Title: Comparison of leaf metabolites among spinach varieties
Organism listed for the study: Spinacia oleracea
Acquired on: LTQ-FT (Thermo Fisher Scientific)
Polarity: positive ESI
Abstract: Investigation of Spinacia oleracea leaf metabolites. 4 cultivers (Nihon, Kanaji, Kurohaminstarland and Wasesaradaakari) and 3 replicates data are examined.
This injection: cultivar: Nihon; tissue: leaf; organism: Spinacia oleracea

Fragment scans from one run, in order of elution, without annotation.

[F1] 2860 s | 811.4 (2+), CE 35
308.2 (3),
439.2 (2),
456.2 (2),
538.5 (2),
665.8 (6),
666.4 (12),
667.1 (2),
671.3 (2),
680.2 (63),
681.1 (14),
682.9 (1),
722.8 (17),
723.5 (3),
727.6 (4),
728.5 (4),
736.7 (100),
737.5 (27),
780.1 (2),
788.0 (9),
788.6 (17),
793.2 (5),
794.0 (7),
801.8 (2),
994.3 (3),
995.5 (4),
1065.5 (5),
1066.5 (6),
1067.5 (2),
1164.5 (13),
1165.5 (16),
1166.6 (5),
1221.6 (6),
1222.5 (8),
1223.6 (2),
1358.7 (1),
1359.6 (2)

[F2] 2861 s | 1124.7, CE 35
863.6 (1),
864.5 (2),
899.6 (1),
949.7 (1),
994.6 (1),
995.6 (7),
1038.5 (4),
1062.7 (1),
1065.8 (16),
1066.6 (100),
1067.5 (2),
1096.8 (3),
1106.6 (28)

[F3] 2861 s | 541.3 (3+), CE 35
453.6 (1),
456.3 (2),
474.7 (1),
482.0 (2),
491.3 (13),
497.8 (5),
509.6 (7),
525.7 (6),
582.7 (2),
626.3 (1),
680.0 (5),
736.5 (100),
737.4 (2)

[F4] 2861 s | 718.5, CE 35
575.3 (12),
576.7 (29),
577.5 (100)

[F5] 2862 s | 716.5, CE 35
575.4 (100)

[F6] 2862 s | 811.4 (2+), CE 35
308.2 (2),
439.0 (2),
456.2 (2),
538.3 (2),
539.3 (2),
609.2 (1),
657.8 (1),
665.7 (4),
666.5 (13),
671.1 (2),
671.8 (2),
680.1 (52),
681.0 (13),
722.8 (14),
723.4 (4),
727.8 (3),
728.6 (3),
736.7 (100),
737.4 (28),
788.3 (17),
789.0 (6),
793.5 (11),
794.4 (1),
801.9 (2),
994.7 (3),
995.6 (2),
1065.5 (5),
1066.5 (6),
1067.5 (2),
1164.5 (9),
1165.5 (17),
1166.6 (5),
1221.5 (3),
1222.5 (8),
1223.6 (4),
1359.5 (2)

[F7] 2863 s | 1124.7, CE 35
864.6 (2),
899.6 (1),
995.6 (7),
1038.6 (4),
1062.8 (1),
1066.6 (100),
1067.5 (2),
1096.7 (3),
1106.6 (26)

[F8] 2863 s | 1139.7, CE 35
914.4 (1),
1010.5 (5),
1053.6 (3),
1081.5 (100),
1082.5 (1),
1111.6 (3),
1121.6 (42)

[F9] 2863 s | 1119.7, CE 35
372.5 (33),
393.5 (75),
416.3 (5),
485.4 (11),
654.3 (16),
669.4 (11),
689.4 (8),
698.6 (11),
718.1 (7),
722.3 (26),
796.7 (8),
830.4 (8),
891.1 (21),
895.6 (4),
925.4 (12),
948.9 (12),
958.6 (7),
964.3 (26),
965.7 (4),
976.7 (17),
984.3 (59),
985.6 (13),
1008.6 (100),
1009.6 (48),
1013.7 (11),
1021.5 (6),
1052.0 (11),
1073.7 (14),
1075.7 (38),
1091.6 (53),
1099.4 (16),
1101.6 (13)

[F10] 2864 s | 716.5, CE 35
575.4 (100)

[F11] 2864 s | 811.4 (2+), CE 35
308.3 (4),
421.3 (2),
439.3 (3),
456.3 (3),
538.2 (3),
555.2 (1),
626.3 (1),
665.8 (9),
666.5 (18),
671.6 (2),
680.2 (72),
681.0 (16),
682.2 (2),
714.1 (2),
722.7 (18),
723.6 (5),
727.9 (6),
736.4 (73),
737.1 (100),
788.2 (24),
788.9 (6),
793.3 (12),
794.1 (6),
801.8 (4),
994.5 (4),
995.5 (4),
1065.4 (9),
1066.4 (8),
1067.5 (2),
1164.5 (18),
1165.5 (23),
1166.6 (5),
1221.6 (8),
1222.6 (11),
1223.6 (2),
1359.7 (2)

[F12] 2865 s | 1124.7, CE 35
864.5 (1),
898.6 (1),
899.5 (2),
994.9 (2),
995.7 (6),
1038.6 (4),
1062.7 (2),
1066.5 (100),
1067.5 (1),
1096.7 (3),
1106.6 (24)

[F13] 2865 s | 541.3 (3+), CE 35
453.7 (1),
456.2 (2),
481.8 (2),
491.3 (12),
497.7 (3),
509.7 (8),
525.6 (4),
582.6 (2),
626.3 (3),
680.0 (8),
736.5 (100),
737.4 (3),
808.4 (1)

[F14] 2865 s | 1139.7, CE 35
914.5 (2),
1010.5 (4),
1053.5 (4),
1081.6 (100),
1082.5 (1),
1111.7 (3),
1121.6 (40)

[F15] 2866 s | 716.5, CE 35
575.4 (100)

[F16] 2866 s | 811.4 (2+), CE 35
308.3 (2),
439.2 (2),
456.2 (3),
538.3 (2),
611.3 (1),
658.0 (1),
666.5 (18),
667.4 (2),
671.3 (2),
680.2 (45),
680.9 (19),
714.2 (1),
722.3 (2),
723.0 (14),
724.0 (2),
728.1 (9),
736.8 (100),
737.5 (34),
780.5 (2),
788.5 (24),
789.4 (3),
792.9 (2),
793.8 (7),
795.1 (1),
802.1 (2),
994.4 (3),
995.4 (3),
1065.5 (4),
1066.4 (8),
1067.5 (1),
1164.7 (11),
1165.6 (16),
1166.6 (6),
1221.8 (6),
1222.6 (6),
1223.7 (3)

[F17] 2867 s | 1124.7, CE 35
864.6 (2),
994.8 (1),
995.7 (7),
1038.5 (4),
1062.7 (1),
1066.5 (100),
1067.6 (2),
1096.6 (3),
1106.6 (24)

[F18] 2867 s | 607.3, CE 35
227.3 (1),
265.2 (1),
363.2 (9),
365.2 (1),
393.2 (2),
395.2 (100),
396.3 (5),
575.2 (2),
591.2 (1)

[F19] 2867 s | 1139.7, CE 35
914.5 (2),
1010.5 (4),
1053.7 (3),
1081.6 (100),
1082.5 (1),
1111.8 (3),
1121.6 (37)

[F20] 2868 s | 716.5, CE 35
575.4 (100)

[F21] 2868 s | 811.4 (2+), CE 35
308.2 (3),
439.2 (1),
456.2 (2),
626.3 (2),
666.2 (14),
666.9 (3),
672.0 (2),
680.2 (51),
681.1 (11),
723.0 (13),
724.0 (1),
728.1 (5),
736.7 (100),
737.5 (30),
780.3 (2),
788.5 (23),
793.2 (6),
794.1 (8),
802.0 (3),
994.5 (2),
995.5 (4),
1038.6 (2),
1065.5 (4),
1066.5 (6),
1067.5 (2),
1137.3 (1),
1164.4 (6),
1165.5 (16),
1166.5 (7),
1221.8 (3),
1222.5 (8),
1223.6 (2),
1359.6 (1)

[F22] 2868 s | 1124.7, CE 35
864.2 (2),
899.8 (1),
949.7 (1),
995.1 (2),
995.7 (6),
1038.6 (5),
1062.6 (2),
1065.9 (17),
1066.6 (100),
1067.7 (1),
1096.7 (5),
1106.6 (26)

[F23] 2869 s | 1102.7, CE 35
339.3 (14),
340.4 (5),
357.2 (3),
373.2 (3),
391.4 (7),
485.3 (29),
486.3 (17),
487.3 (8),
504.1 (3),
505.1 (2),
514.4 (7),
598.5 (3),
599.4 (10),
607.1 (9),
608.1 (4),
617.3 (3),
632.2 (6),
633.3 (4),
637.6 (3),
647.3 (15),
648.3 (30),
665.2 (85),
666.3 (100),
730.3 (3),
731.4 (5),
834.3 (3),
860.3 (3),
892.4 (11),
893.7 (4),
923.5 (5),
970.8 (4),
971.6 (5),
989.4 (5),
1044.1 (27),
1044.8 (7),
1084.5 (52)

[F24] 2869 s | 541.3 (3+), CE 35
404.9 (1),
453.7 (1),
456.1 (2),
474.7 (1),
491.3 (11),
497.9 (5),
509.7 (8),
524.7 (1),
525.6 (3),
582.9 (2),
626.3 (3),
679.8 (3),
680.4 (2),
736.5 (100),
737.4 (3),
808.4 (1)

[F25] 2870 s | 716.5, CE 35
575.4 (100)

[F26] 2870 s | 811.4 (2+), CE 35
308.2 (2),
396.3 (1),
421.1 (2),
456.2 (2),
478.2 (2),
555.1 (1),
666.4 (15),
671.3 (1),
672.2 (3),
680.2 (57),
680.9 (20),
682.2 (2),
714.7 (3),
722.8 (16),
723.5 (4),
728.0 (7),
728.8 (3),
736.7 (100),
737.5 (27),
738.9 (2),
756.4 (1),
788.5 (28),
789.5 (2),
793.7 (9),
794.7 (4),
995.5 (5),
1065.5 (5),
1066.4 (8),
1067.5 (2),
1164.5 (8),
1165.5 (22),
1166.5 (6),
1167.4 (2),
1221.7 (4),
1222.5 (10),
1223.6 (3)

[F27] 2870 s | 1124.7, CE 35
864.5 (2),
949.7 (1),
994.8 (1),
995.5 (6),
1038.6 (4),
1062.6 (1),
1066.5 (100),
1067.6 (2),
1096.6 (3),
1106.0 (3),
1106.6 (23)

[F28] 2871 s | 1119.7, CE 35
339.1 (17),
373.4 (39),
517.2 (15),
575.1 (32),
588.4 (9),
602.7 (23),
604.4 (30),
722.6 (29),
750.6 (42),
755.5 (15),
763.2 (39),
765.5 (28),
794.9 (47),
796.5 (33),
828.7 (22),
863.6 (6),
901.5 (46),
930.5 (27),
940.3 (10),
948.4 (75),
962.6 (48),
991.5 (13),
1009.8 (43),
1031.7 (19),
1034.5 (21),
1036.6 (21),
1061.6 (18),
1075.6 (27),
1076.9 (11),
1091.9 (100),
1093.0 (15),
1101.4 (12)

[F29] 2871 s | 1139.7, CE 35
879.4 (1),
914.5 (2),
1010.5 (4),
1053.5 (2),
1081.6 (100),
1082.6 (2),
1111.6 (3),
1121.6 (41)

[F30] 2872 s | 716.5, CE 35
575.4 (100)

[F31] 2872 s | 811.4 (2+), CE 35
308.1 (3),
421.2 (1),
456.2 (2),
538.2 (2),
555.2 (1),
626.4 (2),
657.6 (2),
666.2 (14),
666.9 (3),
671.3 (1),
680.2 (51),
680.9 (11),
682.1 (1),
722.7 (12),
723.6 (3),
727.7 (3),
728.6 (2),
736.7 (100),
737.4 (25),
788.3 (17),
789.0 (7),
792.7 (1),
793.6 (7),
794.6 (2),
801.7 (2),
994.4 (3),
995.6 (4),
1065.5 (4),
1066.5 (7),
1137.5 (1),
1164.5 (9),
1165.5 (17),
1166.6 (5),
1221.5 (2),
1222.5 (7),
1223.5 (3)

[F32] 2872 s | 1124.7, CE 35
863.6 (1),
864.5 (3),
899.6 (2),
949.7 (1),
994.7 (3),
995.6 (8),
1038.5 (4),
1062.7 (2),
1065.7 (18),
1066.6 (100),
1067.5 (2),
1096.6 (4),
1106.0 (3),
1106.6 (25)

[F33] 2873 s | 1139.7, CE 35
879.5 (1),
914.6 (2),
1010.5 (3),
1053.6 (3),
1081.6 (100),
1082.7 (2),
1111.7 (3),
1121.6 (38),
1122.6 (1)

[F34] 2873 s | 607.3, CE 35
265.2 (1),
363.2 (7),
395.2 (100),
396.3 (6),
575.3 (2),
591.1 (2)

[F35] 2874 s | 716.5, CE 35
575.4 (100)

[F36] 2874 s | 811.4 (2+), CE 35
308.2 (3),
396.2 (2),
407.1 (1),
456.5 (1),
538.6 (1),
657.7 (1),
666.2 (12),
667.0 (7),
671.5 (2),
679.7 (7),
680.4 (41),
681.4 (3),
688.5 (2),
714.4 (1),
723.0 (13),
727.9 (5),
736.8 (100),
737.5 (36),
764.6 (1),
779.7 (1),
788.4 (18),
793.7 (7),
794.6 (1),
802.0 (2),
994.4 (2),
995.3 (4),
996.3 (1),
1065.4 (6),
1066.4 (9),
1067.6 (2),
1164.5 (6),
1165.5 (17),
1166.6 (3),
1221.5 (4),
1222.5 (7),
1223.5 (4)

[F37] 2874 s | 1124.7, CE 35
863.4 (1),
864.6 (3),
898.7 (1),
899.6 (2),
949.6 (1),
967.7 (1),
994.7 (3),
995.6 (8),
1037.6 (1),
1038.6 (5),
1062.9 (2),
1065.9 (46),
1066.7 (100),
1095.7 (1),
1096.7 (4),
1105.8 (7),
1106.7 (29)

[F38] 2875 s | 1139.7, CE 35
914.4 (1),
1010.6 (4),
1053.7 (3),
1077.6 (1),
1081.6 (100),
1082.5 (2),
1111.7 (3),
1121.6 (38)

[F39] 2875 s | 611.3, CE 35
174.4 (5),
175.3 (3),
193.3 (3),
195.1 (16),
196.2 (8),
197.2 (2),
224.3 (2),
236.2 (5),
237.2 (5),
323.5 (2),
349.2 (3),
350.3 (3),
365.2 (6),
366.2 (10),
367.2 (15),
368.1 (6),
369.2 (8),
370.2 (10),
397.2 (45),
398.2 (69),
399.2 (92),
435.4 (4),
436.4 (6),
437.3 (9),
438.3 (9),
448.3 (22),
449.2 (80),
450.2 (100),
537.4 (2),
562.2 (2),
567.3 (8),
577.7 (4),
578.6 (6),
579.2 (38),
593.3 (5),
594.3 (7)

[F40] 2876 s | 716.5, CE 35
575.4 (100)
